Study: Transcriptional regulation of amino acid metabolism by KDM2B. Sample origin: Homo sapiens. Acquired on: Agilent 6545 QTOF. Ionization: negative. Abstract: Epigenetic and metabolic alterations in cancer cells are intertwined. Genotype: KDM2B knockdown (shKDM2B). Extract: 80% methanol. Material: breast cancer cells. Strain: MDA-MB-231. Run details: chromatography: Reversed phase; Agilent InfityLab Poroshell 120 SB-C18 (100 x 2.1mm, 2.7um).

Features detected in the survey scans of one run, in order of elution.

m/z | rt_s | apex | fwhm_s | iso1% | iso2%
374.157 | 246 | 6.2e4 | 4 | 20 | -
231.135 | 246 | 5.6e4 | 3 | - | -
215.038 | 246 | 3.8e4 | 2 | - | -
187.060 | 247 | 5.9e4 | 13 | - | -
143.070 | 248 | 1.8e5 | 5 | - | -
173.044 | 248 | 2.6e5 | 6 | - | -
279.135 | 249 | 3.1e5 | 4 | 15 | -
259.130 | 249 | 8.2e4 | 3 | - | -
362.101 | 249 | 6.1e4 | 8 | 16 | -
179.000 | 249 | 4.8e4 | 18 | - | -
236.092 | 249 | 4.7e4 | 8 | - | -
276.146 | 250 | 1.4e5 | 4 | 13 | -
230.013 | 250 | 9.2e4 | 4 | - | -
188.092 | 250 | 4.2e4 | 3 | - | -
437.168 | 252 | 1.7e5 | 4 | 21 | -
309.109 | 252 | 5.6e4 | 4 | 16 | -
294.085 | 252 | 4.1e4 | 4 | - | -
258.146 | 253 | 2.2e5 | 4 | 13 | -
345.986 | 253 | 3.5e4 | 37 | - | -
346.161 | 254 | 5.0e4 | 4 | 15 | -
162.045 | 254 | 3.5e4 | 156 | - | -
245.114 | 254 | 2.0e5 | 4 | 12 | -
225.088 | 254 | 8.2e4 | 4 | 12 | -
88.003 | 255 | 5.2e4 | 125 | - | -
222.852 | 255 | 5.5e4 | 36 | - | -
223.848 | 256 | 2.1e5 | 36 | - | -
312.095 | 256 | 4.1e4 | 35 | - | -
249.063 | 258 | 6.9e4 | 3 | - | -
355.097 | 258 | 6.6e4 | 4 | - | -
221.121 | 258 | 4.0e4 | 28 | - | -
237.101 | 258 | 6.8e4 | 3 | - | -
209.003 | 260 | 5.3e4 | 33 | - | -
702.367 | 260 | 4.6e4 | 4 | 38 | -
133.030 | 261 | 1.0e5 | 221 | - | -
164.024 | 261 | 5.4e4 | 146 | - | -
481.107 | 261 | 1.6e5 | 5 | 20 | 8
221.092 | 263 | 7.8e4 | 3 | - | -
352.064 | 263 | 6.5e4 | 5 | 15 | 6
194.034 | 263 | 2.5e5 | 240 | - | -
236.059 | 264 | 1.8e5 | 3 | - | -
176.024 | 264 | 1.7e5 | 26 | - | -
225.897 | 264 | 1.4e5 | 146 | - | -
258.146 | 264 | 5.5e4 | 5 | - | -
316.151 | 264 | 3.4e4 | 4 | 19 | -
432.108 | 264 | 7.7e4 | 4 | 16 | -
178.977 | 264 | 4.2e4 | 5 | - | -
229.882 | 265 | 1.5e5 | 38 | - | -
259.048 | 266 | 6.3e4 | 16 | - | -
228.885 | 267 | 7.6e4 | 38 | - | -
230.882 | 267 | 6.2e4 | 38 | - | -
227.894 | 267 | 5.3e4 | 39 | - | -
181.838 | 267 | 3.6e4 | 38 | - | -
177.844 | 267 | 9.7e4 | 38 | - | -
179.841 | 267 | 9.6e4 | 38 | - | -
194.924 | 268 | 6.7e4 | 18 | - | -
266.859 | 268 | 3.6e4 | 38 | - | -
233.930 | 269 | 6.0e4 | 68 | - | -
221.121 | 269 | 5.0e4 | 5 | - | -
447.209 | 270 | 5.5e4 | 3 | - | -
281.099 | 271 | 2.6e5 | 4 | 10 | -
206.045 | 271 | 2.6e5 | 4 | - | -
244.099 | 271 | 2.4e5 | 4 | - | -
316.080 | 271 | 2.4e5 | 4 | - | -
317.020 | 271 | 2.3e5 | 4 | - | -
382.938 | 271 | 2.3e5 | 3 | - | -
302.105 | 271 | 1.5e5 | 4 | 16 | -
404.941 | 271 | 1.3e5 | 4 | 37 | 103
88.039 | 271 | 1.1e5 | 3 | - | -
308.000 | 271 | 1.0e5 | 4 | - | -
478.241 | 271 | 1.0e5 | 3 | 27 | -
271.015 | 271 | 9.7e4 | 3 | - | -
364.034 | 271 | 9.5e4 | 4 | - | -
272.023 | 271 | 8.6e4 | 4 | - | -
93.006 | 271 | 8.5e4 | 363 | - | -
459.196 | 271 | 7.9e4 | 3 | 19 | -
490.126 | 271 | 6.1e4 | 3 | - | -
196.035 | 271 | 5.9e4 | 203 | - | -
243.103 | 271 | 5.8e4 | 4 | - | -
331.118 | 271 | 4.1e4 | 4 | - | -
302.997 | 271 | 3.7e4 | 3 | - | -
301.108 | 271 | 3.5e4 | 4 | - | -
308.989 | 271 | 3.5e4 | 5 | - | -
264.109 | 272 | 2.9e5 | 4 | 12 | -
332.096 | 272 | 2.7e5 | 3 | 14 | -
146.081 | 272 | 2.5e5 | 4 | - | -
344.965 | 272 | 2.0e5 | 4 | - | -
306.992 | 272 | 1.3e5 | 4 | - | -
201.801 | 272 | 1.3e5 | 68 | - | -
276.062 | 272 | 1.1e5 | 4 | - | -
193.815 | 272 | 8.1e4 | 59 | - | -
348.062 | 272 | 7.1e4 | 4 | - | -
376.949 | 272 | 5.9e4 | 3 | - | -
343.976 | 272 | 5.9e4 | 3 | - | -
344.146 | 272 | 5.6e4 | 4 | - | -
445.200 | 272 | 5.3e4 | 3 | - | -
278.059 | 272 | 5.2e4 | 4 | - | -
294.120 | 272 | 4.2e4 | 4 | - | -
403.945 | 272 | 4.1e4 | 4 | - | -
408.935 | 272 | 4.0e4 | 4 | - | -
366.034 | 272 | 3.9e4 | 4 | - | -
288.062 | 272 | 3.7e4 | 95 | - | -
280.076 | 272 | 3.6e4 | 3 | - | -
464.225 | 273 | 5.3e4 | 3 | - | -
179.000 | 273 | 4.1e4 | 4 | - | -
127.014 | 273 | 3.6e4 | 8 | - | -
227.103 | 274 | 9.8e4 | 5 | - | -
360.087 | 276 | 3.4e4 | 4 | - | -
179.841 | 276 | 9.0e4 | 27 | - | -
209.003 | 276 | 6.0e4 | 11 | - | -
223.848 | 277 | 1.9e5 | 26 | 10 | -
217.865 | 277 | 6.1e4 | 27 | - | -
279.084 | 277 | 6.7e4 | 4 | - | -
231.087 | 277 | 4.6e4 | 8 | - | -
178.977 | 277 | 4.0e4 | 7 | - | -
380.183 | 279 | 1.0e5 | 3 | 23 | -
146.026 | 279 | 6.2e4 | 26 | - | -
187.871 | 279 | 4.1e4 | 27 | - | -
231.044 | 280 | 7.5e4 | 3 | 20 | -
184.061 | 280 | 4.8e4 | 3 | - | -
491.182 | 280 | 4.6e4 | 4 | 21 | -
357.089 | 280 | 4.3e4 | 4 | - | -
229.156 | 282 | 7.7e4 | 3 | 11 | -
102.947 | 282 | 7.0e4 | 5 | - | -
303.065 | 282 | 4.7e4 | 4 | - | -
127.000 | 282 | 4.2e4 | 10 | - | -
191.036 | 283 | 3.4e4 | 4 | - | -
233.096 | 283 | 1.5e5 | 4 | - | -
481.108 | 284 | 5.6e4 | 4 | 20 | 18
467.110 | 284 | 7.3e4 | 4 | 16 | -
199.060 | 284 | 3.7e4 | 25 | - | -
203.020 | 286 | 3.4e4 | 11 | - | -
230.882 | 286 | 6.2e4 | 27 | - | -
185.874 | 286 | 5.8e4 | 26 | - | -
360.413 | 286 | 3.6e4 | 47 | - | -
176.037 | 287 | 2.1e5 | 5 | - | -
194.924 | 288 | 5.5e4 | 5 | - | -
204.087 | 289 | 2.7e5 | 3 | - | -
103.039 | 289 | 7.7e4 | 8 | - | -
220.855 | 289 | 5.9e4 | 25 | - | -
267.856 | 289 | 5.1e4 | 26 | - | -
163.041 | 290 | 1.1e5 | 200 | - | -
259.048 | 290 | 6.0e4 | 24 | - | -
222.852 | 290 | 5.4e4 | 26 | - | -
203.055 | 290 | 3.6e4 | 5 | - | -
176.024 | 291 | 1.5e5 | 40 | - | -
169.833 | 291 | 3.9e4 | 18 | - | -
305.081 | 292 | 1.1e5 | 4 | - | -
209.003 | 292 | 6.2e4 | 17 | - | -
258.146 | 292 | 1.0e5 | 4 | - | -
228.885 | 292 | 7.3e4 | 27 | - | -
385.257 | 292 | 3.5e4 | 4 | 13 | -
236.092 | 293 | 9.2e4 | 5 | - | -
265.859 | 293 | 5.3e4 | 26 | - | -
102.947 | 294 | 6.6e4 | 6 | - | -
189.076 | 294 | 4.1e4 | 5 | - | -
203.020 | 294 | 3.9e4 | 6 | - | -
382.101 | 294 | 4.4e4 | 4 | 19 | -
232.064 | 295 | 1.0e5 | 5 | - | -
502.252 | 295 | 6.4e4 | 4 | 22 | -
117.018 | 296 | 1.1e5 | 65 | - | -
154.086 | 296 | 4.8e4 | 5 | - | -
166.923 | 296 | 3.7e4 | 292 | - | -
390.134 | 296 | 3.3e4 | 6 | - | -
229.882 | 297 | 1.5e5 | 27 | - | -
249.021 | 297 | 4.9e4 | 39 | - | -
143.070 | 298 | 1.5e5 | 5 | - | -
117.054 | 299 | 2.6e5 | 4 | - | -
187.060 | 299 | 1.5e5 | 6 | - | -
434.214 | 299 | 4.2e4 | 4 | - | -
360.141 | 300 | 3.8e4 | 4 | - | -
144.065 | 300 | 1.6e5 | 3 | - | -
365.136 | 300 | 9.7e4 | 5 | - | -
243.044 | 300 | 5.2e4 | 3 | 17 | -
127.000 | 300 | 3.5e4 | 5 | - | -
394.010 | 301 | 1.8e5 | 4 | 17 | -
292.130 | 301 | 1.6e5 | 4 | 13 | -
333.040 | 301 | 8.2e4 | 5 | 18 | -
234.026 | 301 | 7.2e4 | 4 | - | -
209.027 | 301 | 7.0e4 | 8 | - | -
301.059 | 301 | 6.5e4 | 4 | - | -
429.154 | 301 | 5.8e4 | 3 | 33 | -
379.988 | 301 | 3.6e4 | 4 | - | -
369.958 | 301 | 3.4e4 | 4 | 15 | 75
349.014 | 302 | 2.8e5 | 4 | 20 | 24
239.059 | 302 | 2.5e5 | 4 | 14 | -
348.005 | 302 | 7.3e4 | 4 | - | -
338.984 | 302 | 7.1e4 | 5 | - | -
190.018 | 302 | 6.8e4 | 3 | - | -
507.096 | 302 | 5.7e4 | 3 | 22 | 20
235.022 | 302 | 5.5e4 | 10 | - | -
552.095 | 302 | 5.0e4 | 3 | 30 | -
188.022 | 302 | 4.8e4 | 37 | - | -
357.021 | 302 | 4.6e4 | 4 | 17 | 11
130.016 | 302 | 4.0e4 | 4 | - | -
207.029 | 302 | 3.8e4 | 18 | - | -
268.083 | 305 | 5.9e4 | 3 | - | -
135.009 | 305 | 5.5e4 | 206 | - | -
236.929 | 305 | 3.7e4 | 186 | - | -
103.039 | 305 | 7.6e4 | 10 | - | -
291.102 | 305 | 3.5e4 | 4 | - | -
